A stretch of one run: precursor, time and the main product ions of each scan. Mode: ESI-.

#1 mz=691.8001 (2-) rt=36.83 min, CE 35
strong (>30%): 661.127 670.094 682.860
medium (5-30%): 639.170 647.837 648.465 652.317 674.074 683.521
weak (<5%): 629.860

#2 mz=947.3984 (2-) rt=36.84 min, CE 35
strong (>30%): 914.691 925.540 930.704
medium (5-30%): 542.397 892.687 908.708 921.633 932.522 1227.618 1352.570

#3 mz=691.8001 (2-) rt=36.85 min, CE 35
strong (>30%): 661.112 670.082 683.009
medium (5-30%): 552.586 639.336 648.166 661.926 671.044 674.126 683.895

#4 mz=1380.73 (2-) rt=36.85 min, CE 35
strong (>30%): 771.440 1226.479 1359.503 1362.820 1515.852 1971.052 1971.979
medium (5-30%): 1350.789 1363.581 1874.107

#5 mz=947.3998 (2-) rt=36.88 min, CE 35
strong (>30%): 905.775 914.451 925.480 930.405 932.424
medium (5-30%): 892.450 908.388 910.366 915.324 926.104

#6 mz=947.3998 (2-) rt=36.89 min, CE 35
strong (>30%): 892.779 914.657 925.654 930.660 932.644
medium (5-30%): 905.608 908.547 915.694 916.577 922.072

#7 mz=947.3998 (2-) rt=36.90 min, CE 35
strong (>30%): 892.766 908.804 914.855 915.562 926.098 931.535 932.776
medium (5-30%): 925.344 930.256 930.902

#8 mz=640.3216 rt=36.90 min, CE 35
strong (>30%): 227.041 367.371 394.330 395.370 540.078 576.605 577.282 622.319 623.435 632.646

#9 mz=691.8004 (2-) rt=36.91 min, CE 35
strong (>30%): 661.096 670.108 683.088
medium (5-30%): 638.837 639.495 648.163 652.198
weak (<5%): 564.428 588.045 674.314

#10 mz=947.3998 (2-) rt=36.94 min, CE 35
strong (>30%): 914.717 925.512 926.169 930.799
medium (5-30%): 892.698 899.841 905.668 915.614 932.325 933.031

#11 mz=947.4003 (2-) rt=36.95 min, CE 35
strong (>30%): 914.670 925.421 930.602 932.478
medium (5-30%): 542.255 892.566 905.673 908.470 915.700 916.904

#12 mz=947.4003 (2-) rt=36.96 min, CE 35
strong (>30%): 914.346 915.231 925.854 931.251 932.726
medium (5-30%): 892.918 909.167 916.132 930.357 933.621

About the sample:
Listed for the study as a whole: food metagenome, blank sample
Mass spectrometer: LTQ-FT (Thermo Fisher Scientific)
This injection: food: Liquid milk; organism: food metagenome
Dataset: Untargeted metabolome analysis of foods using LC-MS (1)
